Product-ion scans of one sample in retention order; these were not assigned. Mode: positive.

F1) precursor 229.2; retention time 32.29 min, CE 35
[85.9, 5]|[115.9, 100]

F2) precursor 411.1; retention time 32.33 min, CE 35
[394.1, 100]

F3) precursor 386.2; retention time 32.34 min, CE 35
[175.0, 4]|[207.0, 100]|[368.6, 7]

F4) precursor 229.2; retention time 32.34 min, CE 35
[85.9, 5]|[115.9, 100]

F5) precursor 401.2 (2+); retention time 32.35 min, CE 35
[130.0, 4]|[148.0, 29]|[173.0, 4]|[230.2, 6]|[327.7, 6]|[344.2, 48]|[392.2, 11]|[458.2, 53]|[555.3, 4]|[572.1, 7]|[636.3, 5]|[654.3, 100]

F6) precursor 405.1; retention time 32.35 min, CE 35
[147.9, 27]|[201.1, 15]|[229.1, 23]|[244.2, 29]|[245.0, 26]|[261.1, 15]|[288.1, 17]|[300.6, 25]|[302.1, 15]|[340.7, 26]|[361.0, 74]|[364.0, 21]|[382.7, 18]|[388.6, 28]|[389.3, 94]|[390.2, 59]|[395.0, 27]|[396.2, 57]|[397.4, 100]|[398.2, 31]|[398.9, 21]|[400.7, 82]

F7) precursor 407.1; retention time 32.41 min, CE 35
[148.1, 24]|[171.0, 28]|[201.2, 22]|[227.0, 22]|[260.1, 23]|[278.2, 22]|[301.1, 42]|[314.2, 32]|[317.9, 27]|[332.3, 30]|[357.0, 42]|[361.1, 42]|[362.0, 26]|[362.8, 21]|[387.0, 30]|[388.4, 75]|[389.3, 82]|[390.1, 48]|[392.0, 27]|[394.9, 65]|[395.6, 100]|[398.0, 62]

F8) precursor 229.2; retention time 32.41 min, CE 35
[86.0, 5]|[115.9, 100]

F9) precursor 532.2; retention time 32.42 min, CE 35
[161.9, 5]|[179.0, 28]|[225.0, 6]|[233.1, 5]|[308.1, 100]|[402.9, 5]

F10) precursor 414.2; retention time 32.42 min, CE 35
[175.1, 9]|[179.0, 12]|[207.0, 100]|[368.8, 25]

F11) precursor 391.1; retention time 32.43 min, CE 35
[148.8, 24]|[166.9, 5]|[214.0, 9]|[229.1, 100]|[230.1, 5]|[243.0, 15]|[244.1, 12]|[278.9, 10]|[348.1, 9]|[372.0, 9]|[373.2, 9]|[376.1, 25]

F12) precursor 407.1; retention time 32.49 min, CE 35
[148.0, 14]|[234.1, 17]|[245.0, 16]|[259.2, 13]|[277.1, 8]|[278.2, 7]|[285.1, 8]|[301.0, 29]|[302.0, 10]|[327.2, 8]|[343.1, 9]|[355.3, 8]|[359.0, 8]|[360.7, 27]|[362.2, 23]|[368.2, 12]|[374.9, 8]|[388.3, 31]|[389.2, 100]|[391.6, 19]|[394.9, 14]|[398.4, 70]

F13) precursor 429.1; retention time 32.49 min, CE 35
[180.9, 7]|[230.9, 4]|[249.0, 4]|[313.2, 4]|[375.1, 8]|[392.9, 12]|[411.0, 100]|[421.3, 5]

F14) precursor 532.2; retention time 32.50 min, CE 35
[162.0, 7]|[179.0, 27]|[225.1, 8]|[233.0, 5]|[308.0, 100]|[402.9, 5]

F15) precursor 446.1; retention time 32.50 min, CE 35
[180.9, 9]|[213.1, 9]|[214.0, 8]|[375.0, 10]|[392.8, 16]|[410.4, 5]|[411.1, 100]|[428.4, 16]|[429.0, 62]

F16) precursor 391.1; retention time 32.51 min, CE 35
[148.9, 28]|[167.0, 5]|[185.0, 7]|[213.2, 5]|[214.1, 9]|[229.0, 100]|[230.1, 6]|[243.0, 8]|[244.1, 10]|[278.6, 5]|[348.1, 8]|[372.1, 10]|[373.2, 10]|[376.1, 25]

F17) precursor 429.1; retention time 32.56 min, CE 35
[180.9, 4]|[231.0, 4]|[374.9, 8]|[393.1, 7]|[411.0, 100]

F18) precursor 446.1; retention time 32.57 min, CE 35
[180.9, 12]|[213.1, 14]|[214.2, 12]|[248.9, 6]|[375.0, 8]|[392.9, 18]|[411.0, 100]|[428.3, 16]|[429.0, 63]

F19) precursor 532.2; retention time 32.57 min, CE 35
[161.9, 7]|[178.9, 29]|[225.1, 6]|[233.0, 4]|[308.0, 100]|[403.0, 4]

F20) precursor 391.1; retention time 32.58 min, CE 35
[148.8, 31]|[167.0, 8]|[214.1, 8]|[229.0, 100]|[230.1, 5]|[243.1, 5]|[278.9, 7]|[348.1, 13]|[372.2, 5]|[373.1, 5]|[376.1, 25]|[377.0, 4]

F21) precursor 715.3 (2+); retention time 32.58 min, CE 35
[546.1, 6]|[590.3, 6]|[599.4, 100]|[670.9, 6]|[884.4, 7]

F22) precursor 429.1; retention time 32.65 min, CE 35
[248.9, 5]|[355.1, 19]|[374.9, 5]|[393.0, 17]|[411.0, 100]|[419.9, 7]

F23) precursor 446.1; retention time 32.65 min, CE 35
[181.0, 10]|[213.0, 22]|[214.1, 18]|[248.9, 6]|[375.0, 10]|[393.0, 12]|[411.1, 100]|[428.3, 14]|[429.0, 61]|[437.1, 6]

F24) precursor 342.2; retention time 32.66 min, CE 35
[113.9, 6]|[116.8, 10]|[132.0, 11]|[162.1, 11]|[162.9, 36]|[179.9, 100]|[324.8, 50]

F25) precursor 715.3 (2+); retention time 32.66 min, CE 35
[546.3, 8]|[590.3, 4]|[599.5, 100]|[671.1, 5]|[884.5, 6]

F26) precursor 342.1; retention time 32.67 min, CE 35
[114.0, 6]|[116.9, 7]|[132.0, 13]|[162.0, 14]|[163.0, 34]|[179.9, 100]|[324.0, 17]|[324.8, 39]

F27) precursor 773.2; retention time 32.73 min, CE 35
[287.2, 34]|[329.1, 17]|[405.0, 10]|[446.3, 9]|[449.1, 100]|[611.0, 81]|[643.1, 9]|[670.3, 16]|[681.4, 17]|[696.7, 9]|[710.3, 20]|[710.9, 19]|[715.0, 18]|[719.2, 20]|[722.1, 18]|[723.8, 25]|[728.6, 46]|[729.6, 44]|[730.2, 14]|[735.3, 13]|[748.3, 20]|[753.1, 12]

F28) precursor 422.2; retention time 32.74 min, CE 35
[169.0, 4]|[242.9, 100]|[404.4, 12]

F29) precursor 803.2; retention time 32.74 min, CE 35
[317.1, 58]|[356.4, 32]|[479.1, 100]|[503.3, 27]|[551.3, 15]|[573.1, 43]|[574.4, 32]|[585.6, 41]|[627.5, 15]|[634.3, 11]|[640.9, 89]|[641.5, 26]|[659.4, 33]|[670.0, 22]|[683.4, 38]|[689.8, 41]|[706.7, 46]|[753.0, 15]|[757.5, 12]|[771.8, 12]|[784.8, 40]|[789.0, 47]

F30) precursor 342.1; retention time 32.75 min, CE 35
[113.9, 6]|[116.9, 10]|[132.0, 13]|[162.0, 11]|[163.0, 30]|[179.9, 100]|[324.6, 52]

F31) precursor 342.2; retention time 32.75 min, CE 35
[113.9, 7]|[116.9, 10]|[131.9, 12]|[162.0, 9]|[162.8, 37]|[179.9, 100]|[323.7, 8]|[324.6, 47]

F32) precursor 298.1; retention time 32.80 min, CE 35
[135.9, 100]|[163.0, 6]

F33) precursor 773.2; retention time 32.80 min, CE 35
[287.2, 37]|[295.8, 6]|[395.2, 10]|[413.3, 8]|[430.7, 6]|[449.2, 100]|[472.4, 5]|[610.9, 58]|[652.4, 7]|[667.5, 12]|[674.2, 6]|[678.4, 13]|[685.5, 5]|[714.6, 24]|[718.2, 44]|[719.7, 13]|[728.2, 9]|[729.5, 14]|[737.2, 8]|[747.6, 12]|[754.7, 8]|[764.1, 5]

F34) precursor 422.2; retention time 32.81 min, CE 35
[169.0, 7]|[243.0, 100]|[383.7, 5]|[404.4, 12]

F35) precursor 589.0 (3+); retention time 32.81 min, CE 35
[245.1, 14]|[448.8, 30]|[574.4, 5]|[652.4, 7]|[738.8, 5]|[751.9, 9]|[761.0, 100]|[799.3, 4]|[869.3, 19]|[870.4, 4]|[896.5, 6]

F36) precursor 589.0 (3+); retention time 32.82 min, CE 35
[245.1, 14]|[448.9, 32]|[652.3, 4]|[751.9, 7]|[761.1, 100]|[869.4, 17]|[896.4, 5]

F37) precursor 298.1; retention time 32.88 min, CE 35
[135.9, 100]|[163.0, 6]

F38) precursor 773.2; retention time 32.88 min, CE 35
[287.1, 41]|[329.2, 7]|[356.2, 6]|[449.1, 39]|[526.6, 6]|[543.9, 4]|[574.8, 4]|[575.6, 6]|[610.2, 6]|[611.0, 100]|[684.4, 5]|[701.0, 5]|[715.6, 6]|[719.7, 9]|[729.8, 8]|[755.4, 7]

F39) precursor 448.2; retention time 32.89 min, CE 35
[259.1, 100]|[277.1, 10]|[284.1, 53]|[301.2, 68]|[302.0, 7]|[319.2, 32]|[388.3, 9]|[402.2, 5]|[406.2, 49]|[413.1, 5]|[430.2, 49]|[431.2, 12]

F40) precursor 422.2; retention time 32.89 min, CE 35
[169.0, 7]|[242.9, 100]|[404.3, 8]

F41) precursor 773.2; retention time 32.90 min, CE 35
[287.1, 72]|[306.1, 28]|[347.4, 26]|[449.1, 34]|[450.1, 100]|[531.0, 19]|[538.7, 26]|[544.7, 27]|[559.2, 23]|[566.8, 22]|[611.8, 54]|[618.2, 26]|[658.4, 33]|[676.9, 27]|[679.4, 30]|[705.9, 19]|[716.1, 30]|[721.0, 20]|[721.8, 52]|[730.5, 89]|[741.8, 22]|[762.5, 32]

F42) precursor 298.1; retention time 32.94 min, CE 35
[135.9, 100]|[163.0, 6]

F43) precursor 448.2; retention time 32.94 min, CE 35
[259.1, 100]|[277.2, 10]|[284.1, 49]|[301.1, 68]|[302.1, 8]|[319.2, 32]|[388.3, 10]|[402.3, 4]|[406.2, 47]|[413.1, 5]|[430.2, 52]|[431.2, 11]

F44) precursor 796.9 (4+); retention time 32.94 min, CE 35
[490.3, 47]|[619.3, 59]|[690.4, 61]|[719.1, 79]|[757.8, 37]|[759.8, 51]|[768.4, 100]|[769.2, 71]|[774.2, 62]|[777.4, 73]|[783.4, 51]|[787.8, 33]|[825.3, 49]|[826.3, 44]|[832.2, 39]|[850.1, 59]|[856.1, 35]|[864.4, 90]|[899.0, 41]|[993.5, 62]|[994.6, 35]|[1003.9, 41]

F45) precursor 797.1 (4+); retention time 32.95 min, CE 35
[490.3, 44]|[619.4, 55]|[654.7, 29]|[690.4, 56]|[718.9, 41]|[719.5, 68]|[757.9, 29]|[768.3, 100]|[768.9, 91]|[774.4, 85]|[777.3, 73]|[781.4, 50]|[787.7, 35]|[825.3, 38]|[826.3, 40]|[849.8, 29]|[856.0, 34]|[864.4, 80]|[865.4, 31]|[899.0, 70]|[993.4, 72]|[994.6, 38]

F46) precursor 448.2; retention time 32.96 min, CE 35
[259.1, 100]|[260.2, 95]|[277.2, 10]|[278.1, 10]|[284.1, 50]|[285.1, 56]|[287.0, 27]|[301.1, 61]|[302.1, 84]|[303.1, 8]|[319.2, 34]|[320.2, 39]|[388.1, 6]|[389.3, 12]|[403.2, 6]|[406.2, 30]|[407.2, 60]|[414.2, 7]|[430.2, 36]|[431.2, 84]|[432.2, 15]

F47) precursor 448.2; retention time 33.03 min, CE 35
[259.1, 100]|[277.1, 9]|[284.1, 53]|[301.1, 74]|[302.2, 9]|[319.1, 34]|[388.2, 8]|[402.3, 5]|[406.2, 48]|[430.2, 56]|[431.2, 12]

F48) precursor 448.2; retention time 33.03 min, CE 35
[259.1, 100]|[260.1, 68]|[277.1, 9]|[278.2, 6]|[284.1, 52]|[285.1, 38]|[287.1, 5]|[301.1, 69]|[302.2, 60]|[303.0, 7]|[319.2, 32]|[320.2, 23]|[388.2, 7]|[389.2, 8]|[403.3, 5]|[406.1, 39]|[407.2, 46]|[413.1, 4]|[414.2, 5]|[430.3, 43]|[431.2, 54]|[432.3, 13]

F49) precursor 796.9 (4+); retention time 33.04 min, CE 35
[490.4, 62]|[615.0, 63]|[619.4, 52]|[655.2, 44]|[690.3, 92]|[719.1, 76]|[731.8, 57]|[754.5, 45]|[759.6, 75]|[768.3, 97]|[769.0, 99]|[774.3, 56]|[777.4, 100]|[850.3, 57]|[864.6, 90]|[899.0, 67]|[938.6, 57]|[965.6, 57]|[975.4, 52]|[981.5, 42]|[993.5, 70]|[994.6, 43]

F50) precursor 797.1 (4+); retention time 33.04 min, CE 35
[619.3, 61]|[621.3, 30]|[690.5, 53]|[719.0, 41]|[758.1, 29]|[759.4, 40]|[760.3, 37]|[762.6, 31]|[768.4, 98]|[769.1, 100]|[774.4, 81]|[777.4, 72]|[781.3, 40]|[825.9, 36]|[849.9, 70]|[862.0, 28]|[864.3, 82]|[881.0, 29]|[899.2, 58]|[938.7, 28]|[981.4, 31]|[993.3, 39]

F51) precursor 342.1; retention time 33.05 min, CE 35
[113.9, 6]|[132.0, 9]|[161.9, 6]|[179.9, 100]|[324.0, 6]

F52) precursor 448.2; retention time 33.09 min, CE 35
[259.1, 98]|[260.1, 100]|[277.1, 10]|[278.1, 9]|[284.1, 49]|[285.1, 55]|[301.1, 69]|[302.1, 88]|[303.1, 10]|[319.1, 33]|[320.2, 36]|[388.2, 5]|[389.2, 12]|[402.2, 4]|[403.2, 7]|[406.1, 35]|[407.2, 70]|[414.2, 7]|[430.2, 33]|[431.2, 81]|[432.3, 20]

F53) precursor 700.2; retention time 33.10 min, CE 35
[207.1, 4]|[332.2, 4]|[520.2, 24]|[538.2, 100]|[682.2, 39]

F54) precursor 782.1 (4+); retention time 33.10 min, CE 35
[490.4, 46]|[619.4, 47]|[690.2, 96]|[700.0, 37]|[730.7, 32]|[739.2, 100]|[740.2, 37]|[748.9, 31]|[754.8, 56]|[773.4, 63]|[800.8, 25]|[812.9, 28]|[824.8, 41]|[836.6, 36]|[864.4, 68]|[865.6, 24]|[874.4, 24]|[879.8, 58]|[901.3, 25]|[912.9, 39]|[993.5, 46]|[994.6, 37]

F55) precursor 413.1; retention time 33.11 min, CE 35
[281.0, 100]

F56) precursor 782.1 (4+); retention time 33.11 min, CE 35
[490.2, 26]|[619.4, 45]|[656.8, 24]|[690.3, 65]|[691.4, 28]|[738.5, 40]|[739.5, 100]|[749.3, 31]|[766.9, 24]|[769.3, 26]|[773.4, 50]|[824.8, 24]|[830.6, 35]|[842.8, 26]|[864.4, 60]|[865.5, 24]|[879.6, 25]|[880.3, 37]|[913.1, 27]|[993.5, 43]|[994.5, 40]|[1039.2, 24]

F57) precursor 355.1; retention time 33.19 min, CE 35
[162.9, 100]

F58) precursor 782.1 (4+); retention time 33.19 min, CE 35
[490.4, 43]|[619.3, 61]|[635.3, 30]|[656.6, 31]|[690.2, 100]|[691.2, 28]|[705.9, 28]|[738.5, 28]|[739.3, 55]|[740.0, 45]|[748.7, 27]|[754.6, 53]|[755.5, 34]|[767.0, 28]|[768.9, 37]|[773.4, 65]|[825.1, 41]|[864.4, 81]|[865.5, 28]|[879.8, 65]|[993.6, 53]|[994.6, 46]

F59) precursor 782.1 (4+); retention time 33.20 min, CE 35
[490.3, 43]|[619.3, 70]|[690.4, 74]|[691.3, 32]|[712.3, 33]|[739.5, 100]|[740.7, 34]|[754.9, 69]|[767.2, 35]|[773.2, 40]|[796.2, 31]|[824.9, 40]|[836.5, 47]|[864.4, 84]|[879.7, 78]|[901.7, 33]|[912.9, 35]|[984.7, 37]|[993.4, 51]|[994.6, 36]|[1003.2, 40]|[1122.5, 31]

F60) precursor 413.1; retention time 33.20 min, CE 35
[281.0, 100]

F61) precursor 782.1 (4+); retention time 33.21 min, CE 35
[490.4, 45]|[619.3, 48]|[656.8, 41]|[690.3, 100]|[700.2, 29]|[739.2, 84]|[739.9, 45]|[742.7, 27]|[749.1, 30]|[754.9, 47]|[768.9, 31]|[773.4, 29]|[800.7, 26]|[824.8, 52]|[864.4, 61]|[865.4, 22]|[879.8, 33]|[892.6, 30]|[901.4, 28]|[912.7, 22]|[993.6, 48]|[1477.6, 26]

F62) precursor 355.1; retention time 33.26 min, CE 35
[162.9, 100]

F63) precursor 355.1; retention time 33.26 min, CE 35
[162.9, 87]|[164.0, 100]

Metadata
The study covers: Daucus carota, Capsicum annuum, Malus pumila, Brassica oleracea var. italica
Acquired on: LTQ-FT (Thermo Fisher Scientific)
Sample: isolate: KDRI2022_SE62_KP005; tissue: shoot; organism: Brassica rapa var. pekinensis
Study: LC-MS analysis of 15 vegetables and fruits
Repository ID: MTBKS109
